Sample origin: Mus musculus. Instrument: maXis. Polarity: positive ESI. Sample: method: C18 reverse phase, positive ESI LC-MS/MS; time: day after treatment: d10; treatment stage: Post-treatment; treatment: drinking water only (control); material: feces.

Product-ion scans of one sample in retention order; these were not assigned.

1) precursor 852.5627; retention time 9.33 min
strong, > 20 %: 852.563
weak, ≤ 20 %: 117.091,157.121,215.140,389.240,463.278,505.324,695.439,696.440,808.161

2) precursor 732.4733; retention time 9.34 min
strong, > 20 %: 732.473
weak, ≤ 20 %: 99.079,117.088,133.085,177.109,349.185,403.252,419.254,479.274,678.434

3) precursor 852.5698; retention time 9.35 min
strong, > 20 %: 852.570
weak, ≤ 20 %: 97.026,133.085,447.287,607.370,695.456,723.450,810.183,810.516,812.521

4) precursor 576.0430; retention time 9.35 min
strong, > 20 %: 576.043
weak, ≤ 20 %: 117.087,175.135,389.239,429.273,433.236,447.290,562.852,563.362,573.393

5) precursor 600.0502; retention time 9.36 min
strong, > 20 %: 600.049
weak, ≤ 20 %: 175.129,273.161,390.251,395.223,447.306,453.280,477.297,519.327,563.373

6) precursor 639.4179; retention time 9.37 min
strong, > 20 %: 639.418
weak, ≤ 20 %: 117.090,175.134,313.198,389.248,407.220,409.267,447.291,505.329,595.359

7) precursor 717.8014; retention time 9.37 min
strong, > 20 %: 717.800
weak, ≤ 20 %: 117.091,233.172,347.198,359.212,361.208,363.189,391.226,396.236,549.346

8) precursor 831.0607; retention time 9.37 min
strong, > 20 %: 831.061
weak, ≤ 20 %: 117.087,419.258,447.292,477.301,563.374,767.509,810.194,810.521,829.542

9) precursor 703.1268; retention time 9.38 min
strong, > 20 %: 703.125
weak, ≤ 20 %: 133.084,367.221,419.255,421.241,477.298,493.299,649.087,697.443,700.434

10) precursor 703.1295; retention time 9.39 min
strong, > 20 %: 703.128
weak, ≤ 20 %: 117.090,133.084,391.225,433.277,449.275,651.420,683.426,700.102,701.103

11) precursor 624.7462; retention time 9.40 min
strong, > 20 %: 622.027,624.744
weak, ≤ 20 %: 117.089,377.214,389.249,432.264,447.294,505.329,540.002,623.034

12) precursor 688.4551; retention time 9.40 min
strong, > 20 %: 688.452
weak, ≤ 20 %: 115.075,117.090,175.133,374.220,447.290,640.423,685.762,686.089,686.419

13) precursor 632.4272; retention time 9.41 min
strong, > 20 %: 117.089,157.103,305.156,363.197,367.227,389.249,447.294,483.806,496.831,610.070

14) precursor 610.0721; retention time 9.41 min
strong, > 20 %: 610.069
weak, ≤ 20 %: 115.074,117.089,175.132,313.191,381.236,391.231,435.254,463.291,493.295

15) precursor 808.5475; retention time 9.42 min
strong, > 20 %: 808.548
weak, ≤ 20 %: 175.133,389.249,433.280,447.295,491.316,723.477,724.488,766.486,781.529

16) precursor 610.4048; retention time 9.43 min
strong, > 20 %: 610.404
weak, ≤ 20 %: 115.074,117.091,144.077,389.254,391.227,447.290,468.800,505.332,563.379

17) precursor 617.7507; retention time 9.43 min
strong, > 20 %: 319.171,371.239,374.220,377.215,389.253,447.296,460.292,461.294,490.810,505.327

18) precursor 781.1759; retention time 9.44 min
strong, > 20 %: 781.176
weak, ≤ 20 %: 99.081,175.132,389.248,447.290,505.330,563.370,621.413,622.416,727.475

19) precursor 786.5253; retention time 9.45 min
strong, > 20 %: 786.526
weak, ≤ 20 %: 117.090,157.119,389.244,447.284,505.326,563.362,621.417,766.493,766.828

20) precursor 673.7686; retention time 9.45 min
strong, > 20 %: 673.767
weak, ≤ 20 %: 117.089,133.084,477.298,507.305,521.324,654.417,671.420,671.910,672.166

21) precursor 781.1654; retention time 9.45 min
strong, > 20 %: 781.165
weak, ≤ 20 %: 117.089,186.120,389.243,447.286,505.323,563.370,621.405,679.441,727.128

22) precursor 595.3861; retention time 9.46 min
strong, > 20 %: 595.385
weak, ≤ 20 %: 108.082,117.088,347.201,389.241,392.220,447.281,449.268,521.321,563.365

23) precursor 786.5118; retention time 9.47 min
strong, > 20 %: 786.512
weak, ≤ 20 %: 117.085,186.117,389.239,447.276,505.318,563.356,621.396,766.138,766.480

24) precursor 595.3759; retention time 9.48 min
strong, > 20 %: 595.375
weak, ≤ 20 %: 117.089,233.167,313.184,388.230,389.236,417.249,447.276,505.319,563.357

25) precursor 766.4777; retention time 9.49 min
strong, > 20 %: 766.477
weak, ≤ 20 %: 87.042,89.054,115.071,117.087,133.082,233.168,439.272,476.274,712.435

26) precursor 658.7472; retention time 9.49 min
strong, > 20 %: 658.747
weak, ≤ 20 %: 115.070,417.253,419.248,447.275,610.378,637.396,656.052,656.395,656.718

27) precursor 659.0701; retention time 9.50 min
strong, > 20 %: 659.069
weak, ≤ 20 %: 89.056,133.079,175.122,389.232,405.222,447.266,607.370,621.389,656.723

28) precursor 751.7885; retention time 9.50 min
strong, > 20 %: 751.788
weak, ≤ 20 %: 133.078,175.123,367.698,403.226,463.260,469.270,505.287,725.434,749.440

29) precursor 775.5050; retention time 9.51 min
strong, > 20 %: 117.085,175.124,371.217,389.229,447.269,505.307,563.350,621.387,679.423,751.452

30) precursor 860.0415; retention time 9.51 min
strong, > 20 %: 860.043
weak, ≤ 20 %: 389.234,505.302,651.395,679.422,709.424,767.468,768.472,858.505,858.540

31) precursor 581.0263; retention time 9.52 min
strong, > 20 %: 581.023
weak, ≤ 20 %: 99.077,115.072,157.116,331.188,371.211,389.230,447.271,563.347,579.319

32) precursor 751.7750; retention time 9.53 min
strong, > 20 %: 751.775
weak, ≤ 20 %: 117.082,133.077,173.091,188.094,396.208,439.246,468.272,571.309,593.346

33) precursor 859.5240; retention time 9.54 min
strong, > 20 %: 859.527
weak, ≤ 20 %: 175.123,389.225,419.226,477.267,535.307,563.343,593.348,621.371,751.451

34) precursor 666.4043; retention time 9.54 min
strong, > 20 %: 117.084,133.079,331.167,331.671,389.223,447.258,505.287,644.049,644.381,644.719

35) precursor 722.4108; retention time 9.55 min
strong, > 20 %: 722.411
weak, ≤ 20 %: 117.079,133.075,175.116,363.160,366.694,396.212,673.395,673.710,674.052

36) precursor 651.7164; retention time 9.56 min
strong, > 20 %: 117.080,157.091,363.164,367.182,389.216,396.706,447.249,448.254,505.286,629.698

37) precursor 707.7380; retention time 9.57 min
strong, > 20 %: 707.737
weak, ≤ 20 %: 133.074,175.114,405.213,483.262,658.708,659.371,704.717,705.052,705.398

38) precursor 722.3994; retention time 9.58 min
strong, > 20 %: 722.399
weak, ≤ 20 %: 117.074,133.071,175.114,411.203,431.230,432.231,447.241,505.272,720.398

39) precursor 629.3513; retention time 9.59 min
strong, > 20 %: 629.350
weak, ≤ 20 %: 99.069,117.078,175.117,389.208,391.186,447.239,555.300,621.353,627.836

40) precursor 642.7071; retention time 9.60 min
strong, > 20 %: 371.189,389.210,435.212,447.241,490.765,505.276,563.309,621.356,639.340,639.676

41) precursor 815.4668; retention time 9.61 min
strong, > 20 %: 815.468
weak, ≤ 20 %: 115.064,117.078,186.103,244.133,447.244,505.276,563.310,621.348,679.380

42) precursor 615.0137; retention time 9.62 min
strong, > 20 %: 615.011
weak, ≤ 20 %: 108.071,117.076,175.114,388.201,389.207,391.190,447.246,449.221,521.274

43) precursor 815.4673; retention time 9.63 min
strong, > 20 %: 815.468
weak, ≤ 20 %: 186.103,447.240,505.278,563.313,679.381,770.754,771.091,771.418,795.449

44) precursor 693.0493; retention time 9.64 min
strong, > 20 %: 693.049
weak, ≤ 20 %: 117.077,313.167,395.199,418.206,447.236,475.255,621.340,667.349,690.390

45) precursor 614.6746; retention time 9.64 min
strong, > 20 %: 614.674
weak, ≤ 20 %: 99.068,115.063,389.208,446.235,447.241,463.227,505.274,563.312,613.082

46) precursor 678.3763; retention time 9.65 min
strong, > 20 %: 678.376
weak, ≤ 20 %: 133.070,347.163,403.197,449.225,675.356,675.608,675.862,676.113,676.369

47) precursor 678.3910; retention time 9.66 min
strong, > 20 %: 678.391
weak, ≤ 20 %: 117.079,175.117,361.186,405.209,463.247,623.336,675.367,675.619,675.871

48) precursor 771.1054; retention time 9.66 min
strong, > 20 %: 771.108
weak, ≤ 20 %: 177.098,404.201,709.412,711.377,722.416,722.744,723.084,741.424,768.976

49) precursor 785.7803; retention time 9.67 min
strong, > 20 %: 785.779
weak, ≤ 20 %: 117.079,133.074,173.080,344.184,447.252,708.395,731.745,739.067,741.422

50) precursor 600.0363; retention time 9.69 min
strong, > 20 %: 600.035
weak, ≤ 20 %: 117.083,157.116,175.123,361.202,405.223,419.241,447.272,453.272,563.344

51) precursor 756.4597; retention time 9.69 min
strong, > 20 %: 756.462
weak, ≤ 20 %: 99.073,117.085,175.123,381.211,418.231,505.295,702.090,707.764,708.110

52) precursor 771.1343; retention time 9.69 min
strong, > 20 %: 771.134
weak, ≤ 20 %: 89.056,117.083,144.069,166.078,391.208,395.228,717.082,722.428,724.417

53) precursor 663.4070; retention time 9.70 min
strong, > 20 %: 663.407
weak, ≤ 20 %: 108.079,133.078,345.194,361.200,388.216,419.237,482.286,537.293,609.349

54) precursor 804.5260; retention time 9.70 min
strong, > 20 %: 117.084,389.228,447.270,505.307,563.347,621.386,756.120,756.455,756.795,757.461

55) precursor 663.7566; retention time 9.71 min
strong, > 20 %: 663.756
weak, ≤ 20 %: 87.042,117.088,133.084,377.203,389.237,447.277,482.300,505.315,549.347

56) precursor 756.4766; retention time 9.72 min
strong, > 20 %: 756.476
weak, ≤ 20 %: 117.087,177.108,373.225,374.217,382.215,548.339,667.401,741.428,753.469

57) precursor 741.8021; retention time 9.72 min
strong, > 20 %: 741.802
weak, ≤ 20 %: 117.088,133.081,197.109,693.104,693.438,695.431,700.938,738.141,739.444

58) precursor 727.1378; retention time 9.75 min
strong, > 20 %: 727.138
weak, ≤ 20 %: 115.074,117.089,151.082,177.113,395.242,403.240,482.303,512.322,678.105

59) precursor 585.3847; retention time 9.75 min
strong, > 20 %: 585.382
weak, ≤ 20 %: 108.084,117.089,313.195,375.226,389.241,409.264,447.289,505.323,583.868

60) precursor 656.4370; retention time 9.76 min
strong, > 20 %: 117.088,319.166,377.206,389.245,432.761,435.252,447.285,461.280,505.327,621.399
